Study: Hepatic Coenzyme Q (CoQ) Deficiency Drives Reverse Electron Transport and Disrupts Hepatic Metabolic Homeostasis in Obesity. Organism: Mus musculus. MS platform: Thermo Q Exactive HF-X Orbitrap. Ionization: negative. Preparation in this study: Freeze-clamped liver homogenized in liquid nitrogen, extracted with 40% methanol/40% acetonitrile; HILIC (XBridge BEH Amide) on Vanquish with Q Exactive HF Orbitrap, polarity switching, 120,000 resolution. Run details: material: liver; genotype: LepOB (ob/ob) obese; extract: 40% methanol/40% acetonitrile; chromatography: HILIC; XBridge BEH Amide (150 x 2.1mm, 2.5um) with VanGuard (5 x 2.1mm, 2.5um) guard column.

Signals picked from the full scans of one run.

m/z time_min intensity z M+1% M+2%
154.948 9.24 5.2e5 - - -
204.971 9.28 2.0e5 - - -
121.030 9.28 1.5e5 - - -
347.040 9.31 6.5e5 1 11 -
173.009 9.31 4.0e5 1 6 -
129.019 9.31 2.1e5 - - -
565.048 9.33 2.1e6 1 14 4
587.030 9.33 3.6e5 - - -
241.012 9.33 2.5e5 - - -
116.929 9.35 6.0e6 - - -
117.929 9.35 6.8e5 1 6 -
196.902 9.35 4.6e5 - - -
114.934 9.35 3.2e5 - - -
274.879 9.35 2.6e5 - - -
240.871 9.35 2.3e5 - - -
352.856 9.35 2.1e5 1 26 28
445.053 9.35 1.7e5 - - -
238.870 9.35 1.6e5 - - -
194.906 9.38 9.9e6 - - -
195.906 9.38 1.7e6 1 7 3
272.883 9.38 1.4e6 - - -
236.953 9.38 6.8e5 1 3 2
143.916 9.38 5.5e5 - - -
192.912 9.38 5.1e5 - - -
99.926 9.38 2.9e5 - - -
350.861 9.38 1.6e5 1 25 -
273.883 9.40 2.6e5 1 7 19
96.970 9.50 2.3e6 - - -
78.959 9.50 9.4e5 - - -
178.973 9.50 3.7e5 - - -
174.947 9.50 1.8e5 - - -
259.022 9.52 4.0e5 1 6 -
322.045 9.56 2.0e5 - - -
140.012 9.59 7.7e5 - - -
173.958 9.61 2.5e5 - - -
132.982 9.61 2.0e5 - - -
629.135 9.64 3.0e5 1 19 -
232.925 9.64 2.7e5 - - -
362.051 9.71 2.7e5 1 9 -
289.033 9.73 7.3e5 1 7 2
132.982 9.83 2.1e5 - - -
174.954 9.85 2.2e5 - - -
101.061 9.88 1.9e5 - - -
672.058 9.90 2.4e6 1 23 49
426.022 9.90 1.5e6 1 10 2
335.526 9.90 6.4e5 - - -
611.145 9.90 5.0e5 1 21 7
305.069 9.90 4.1e5 2 20 -
336.524 9.90 3.4e5 2 20 -
694.042 9.90 3.0e5 1 31 53
627.061 9.90 1.8e5 1 24 51
191.020 9.90 1.5e5 - - -
180.957 9.95 5.4e5 1 4 41
249.841 9.95 3.1e5 - - -
203.834 9.95 2.2e5 - - -
269.889 9.95 2.0e5 - - -
205.833 9.95 2.0e5 - - -
271.888 9.95 1.8e5 1 6 -
333.029 9.95 1.6e5 2 46 -
101.061 9.97 1.7e5 - - -
134.865 10.01 4.2e6 - - -
132.868 10.01 3.8e6 - - -
242.080 10.01 2.6e6 1 7 1
168.043 10.01 1.5e6 1 5 -
136.863 10.01 1.1e6 - - -
247.843 10.01 9.6e5 1 3 -
156.912 10.01 9.0e5 1 2 37
245.845 10.01 8.3e5 1 3 -
232.764 10.01 6.4e5 - - -
112.923 10.01 5.0e5 - - -
114.902 10.01 4.3e5 - - -
230.766 10.01 4.1e5 - - -
234.762 10.01 4.0e5 - - -
223.799 10.01 2.2e5 1 6 60
114.921 10.01 2.2e5 - - -
116.900 10.01 2.1e5 - - -
221.801 10.01 2.0e5 - - -
138.860 10.01 1.7e5 - - -
259.022 10.08 1.7e6 1 6 2
121.030 10.08 1.7e5 - - -
119.017 10.10 4.6e5 1 4 -
101.061 10.10 2.0e5 - - -
134.866 10.17 2.7e6 - - -
154.948 10.17 6.5e5 - - -
132.982 10.31 2.3e5 - - -
191.020 10.43 2.3e5 - - -
134.047 10.89 1.9e5 1 5 -
136.863 11.01 1.7e5 - - -
123.902 11.04 2.7e5 - - -
204.971 11.04 2.3e5 1 3 -
181.010 11.09 2.9e5 - - -
136.863 12.01 2.0e5 - - -
134.866 12.03 8.5e5 - - -
154.062 12.03 2.0e5 - - -
131.083 12.61 1.7e5 1 4 -
134.866 12.72 5.6e5 - - -
136.863 12.72 1.5e5 - - -
99.006 12.84 6.5e5 - - -
176.949 12.87 4.1e5 - - -
178.945 12.87 3.0e5 - - -
236.916 12.87 3.0e5 - - -
238.912 12.87 2.8e5 - - -
234.921 12.87 1.8e5 - - -
194.906 12.96 2.9e6 - - -
116.929 12.96 1.7e6 - - -
272.883 12.96 4.6e5 - - -
195.906 12.96 4.6e5 1 8 -
143.916 12.96 2.5e5 - - -
117.929 12.96 2.1e5 1 6 -
96.960 12.96 1.7e5 - - -
121.030 13.34 1.5e5 - - -
145.098 13.53 6.0e5 1 6 -
134.865 13.89 8.6e5 - - -
132.868 13.89 8.6e5 - - -
156.912 13.89 4.0e5 - - -
136.863 13.89 2.2e5 - - -
112.923 13.89 2.1e5 - - -
136.863 14.60 1.8e5 - - -
245.845 14.65 3.4e5 1 4 106
114.902 14.65 1.8e5 - - -
240.964 14.65 1.8e5 1 8 -
95.980 14.65 1.6e5 - - -
98.972 14.67 2.0e5 - - -
134.865 14.86 6.7e5 - - -
136.863 14.86 2.0e5 - - -
217.003 15.40 6.9e6 1 6 1
98.972 15.40 2.7e5 - - -
256.996 15.40 2.4e5 - - -
220.996 15.40 1.5e5 1 6 -
299.006 15.43 2.8e5 - - -
201.026 15.43 2.5e5 1 5 12
174.993 15.49 2.2e6 - - -
132.982 15.49 1.0e6 1 2 1
176.949 15.49 1.7e5 - - -
90.971 15.52 5.1e5 - - -
143.916 15.52 3.3e5 - - -
99.926 15.52 1.6e5 - - -
194.906 15.55 1.6e6 - - -
116.929 15.55 1.1e6 - - -
195.906 15.55 2.5e5 1 9 -
96.970 15.57 2.3e5 - - -
196.994 15.81 1.1e6 - - -
76.970 15.81 6.1e5 - - -
166.984 15.81 3.1e5 - - -
96.977 16.27 1.6e5 - - -
100.986 17.52 1.7e5 - - -
174.955 17.71 7.8e5 - - -
172.958 17.76 1.0e7 - - -
154.948 17.76 2.3e6 - - -
232.925 17.76 2.0e6 - - -
173.958 17.76 1.0e6 1 13 -
232.979 17.76 6.3e5 - - -
310.902 17.76 5.1e5 - - -
292.892 17.76 3.7e5 - - -
233.924 17.76 2.9e5 1 12 8
292.946 17.76 2.8e5 - - -
155.947 17.76 2.2e5 1 13 5
234.922 17.83 2.0e5 - - -
155.002 17.85 1.5e6 - - -
256.961 17.88 1.7e5 - - -
101.061 17.90 1.7e5 - - -
204.971 17.90 1.6e5 - - -
254.961 17.98 1.7e5 - - -
136.863 18.17 1.5e5 - - -
94.981 18.42 8.4e6 - - -
76.970 18.42 1.3e6 - - -
96.977 18.42 3.1e5 - - -
203.835 18.42 2.5e5 - - -
82.030 18.42 2.4e5 - - -
205.833 18.42 2.3e5 - - -
119.017 18.44 1.4e6 - - -
95.980 18.44 4.4e5 - - -
176.984 18.44 3.6e5 - - -
134.973 18.51 4.1e5 - - -
149.945 18.69 2.3e5 - - -
156.955 18.82 1.5e5 - - -
230.766 19.06 4.6e5 - - -
134.866 19.13 1.6e6 - - -
132.868 19.13 1.4e6 - - -
232.764 19.13 9.1e5 - - -
234.762 19.13 5.5e5 - - -
230.766 19.13 5.1e5 - - -
247.843 19.13 4.1e5 1 3 34
136.863 19.13 3.9e5 - - -
114.902 19.13 3.7e5 - - -
245.845 19.13 3.7e5 1 3 -
149.109 19.13 2.8e5 - - -
103.957 19.13 2.6e5 - - -
269.890 19.13 2.2e5 1 5 89
188.939 19.13 2.0e5 - - -
180.957 19.13 1.9e5 - - -
223.799 19.13 1.7e5 - - -
116.900 19.13 1.5e5 - - -
236.759 19.15 1.7e5 - - -
162.960 19.59 1.9e5 - - -
228.932 19.59 1.8e5 - - -
121.030 19.59 1.8e5 - - -
132.982 20.72 1.5e5 - - -
136.863 20.98 1.5e5 - - -
154.948 21.59 2.1e5 - - -
154.947 21.76 2.7e5 - - -
112.923 21.81 1.5e5 - - -
